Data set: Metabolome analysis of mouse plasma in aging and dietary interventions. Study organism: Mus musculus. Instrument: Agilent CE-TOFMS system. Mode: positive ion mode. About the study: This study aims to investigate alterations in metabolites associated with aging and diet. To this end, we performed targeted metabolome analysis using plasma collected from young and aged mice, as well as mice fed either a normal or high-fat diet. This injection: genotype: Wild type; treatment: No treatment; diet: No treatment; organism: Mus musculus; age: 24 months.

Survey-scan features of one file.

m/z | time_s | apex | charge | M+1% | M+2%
129.029 | 1036 | 7.6e3 | - | - | -
147.042 | 1036 | 4.8e3 | - | - | -
161.059 | 1036 | 2.9e3 | - | - | -
457.354 | 1036 | 2.8e3 | - | - | -
197.224 | 1036 | 2.4e3 | - | - | -
148.093 | 1037 | 3.7e3 | - | - | -
68.017 | 1038 | 4.5e3 | - | - | -
107.069 | 1038 | 3.8e3 | - | - | -
297.239 | 1041 | 3.0e3 | - | - | -
67.323 | 1042 | 2.5e3 | - | - | -
134.035 | 1042 | 2.4e3 | - | - | -
64.895 | 1042 | 2.2e3 | - | - | -
66.973 | 1042 | 3.2e3 | - | - | -
116.996 | 1043 | 4.8e3 | - | - | -
164.985 | 1043 | 2.5e3 | - | - | -
137.032 | 1044 | 2.2e3 | - | - | -
197.229 | 1045 | 2.3e3 | - | - | -
135.024 | 1046 | 3.2e3 | - | - | -
67.375 | 1046 | 2.6e3 | - | - | -
129.029 | 1048 | 6.7e3 | - | - | -
377.323 | 1048 | 3.5e3 | - | - | -
101.009 | 1048 | 2.3e3 | - | - | -
107.069 | 1048 | 3.4e3 | - | - | -
64.914 | 1048 | 2.2e3 | - | - | -
93.053 | 1049 | 3.6e3 | - | - | -
66.908 | 1049 | 3.2e3 | - | - | -
68.023 | 1050 | 4.0e3 | - | - | -
165.015 | 1050 | 2.5e3 | - | - | -
64.933 | 1050 | 2.2e3 | - | - | -
297.246 | 1052 | 2.6e3 | - | - | -
66.503 | 1052 | 5.1e3 | - | - | -
68.017 | 1054 | 4.3e3 | - | - | -
153.035 | 1054 | 7.5e3 | - | - | -
165.063 | 1056 | 6.2e3 | - | - | -
67.271 | 1056 | 2.7e3 | - | - | -
377.330 | 1057 | 3.2e3 | 1 | 35 | -
67.219 | 1057 | 2.9e3 | - | - | -
376.235 | 1058 | 7.2e3 | 1 | 27 | -
68.022 | 1058 | 4.0e3 | - | - | -
67.026 | 1058 | 3.2e3 | - | - | -
66.568 | 1060 | 4.7e3 | - | - | -
135.028 | 1060 | 3.4e3 | - | - | -
162.991 | 1060 | 5.3e3 | - | - | -
182.033 | 1060 | 3.6e3 | - | - | -
66.870 | 1060 | 3.5e3 | - | - | -
101.009 | 1060 | 2.7e3 | - | - | -
107.069 | 1061 | 3.8e3 | - | - | -
385.298 | 1062 | 2.6e3 | - | - | -
66.686 | 1063 | 4.3e3 | - | - | -
67.555 | 1063 | 2.2e3 | - | - | -
67.181 | 1064 | 3.1e3 | - | - | -
129.029 | 1065 | 7.5e3 | - | - | -
66.926 | 1065 | 3.3e3 | - | - | -
64.826 | 1066 | 2.2e3 | - | - | -
197.230 | 1067 | 2.3e3 | - | - | -
66.366 | 1068 | 6.2e3 | - | - | -
288.262 | 1068 | 5.6e3 | - | - | -
147.046 | 1068 | 4.1e3 | - | - | -
140.072 | 1068 | 3.9e3 | - | - | -
274.163 | 1068 | 3.3e3 | - | - | -
257.148 | 1070 | 2.9e3 | - | - | -
67.026 | 1070 | 3.4e3 | - | - | -
457.354 | 1070 | 3.0e3 | - | - | -
97.172 | 1071 | 4.6e3 | - | - | -
67.002 | 1071 | 3.2e3 | - | - | -
83.149 | 1071 | 3.0e3 | - | - | -
68.072 | 1071 | 2.7e3 | - | - | -
68.017 | 1072 | 4.6e3 | - | - | -
66.606 | 1072 | 4.5e3 | - | - | -
66.831 | 1072 | 3.7e3 | - | - | -
162.996 | 1072 | 3.7e3 | - | - | -
385.292 | 1073 | 2.7e3 | - | - | -
165.063 | 1074 | 6.1e3 | - | - | -
69.000 | 1074 | 4.8e3 | - | - | -
116.986 | 1074 | 4.8e3 | - | - | -
117.009 | 1074 | 2.8e3 | - | - | -
66.578 | 1076 | 4.8e3 | - | - | -
116.996 | 1076 | 4.7e3 | - | - | -
162.991 | 1078 | 4.5e3 | - | - | -
175.108 | 1078 | 3.1e3 | - | - | -
182.033 | 1078 | 3.0e3 | - | - | -
73.063 | 1080 | 6.7e3 | - | - | -
87.081 | 1080 | 2.8e3 | - | - | -
377.330 | 1080 | 2.7e3 | - | - | -
107.069 | 1080 | 3.8e3 | - | - | -
67.021 | 1081 | 3.3e3 | - | - | -
129.029 | 1082 | 7.8e3 | - | - | -
377.323 | 1082 | 3.2e3 | - | - | -
84.959 | 1084 | 3.2e3 | - | - | -
297.239 | 1084 | 2.8e3 | - | - | -
153.031 | 1084 | 7.7e3 | - | - | -
68.020 | 1085 | 4.0e3 | - | - | -
197.229 | 1086 | 2.3e3 | - | - | -
129.033 | 1086 | 7.0e3 | - | - | -
93.020 | 1087 | 7.4e3 | - | - | -
66.531 | 1087 | 5.1e3 | - | - | -
64.858 | 1087 | 2.2e3 | - | - | -
135.028 | 1088 | 3.5e3 | - | - | -
297.245 | 1088 | 2.5e3 | - | - | -
64.942 | 1088 | 2.1e3 | - | - | -
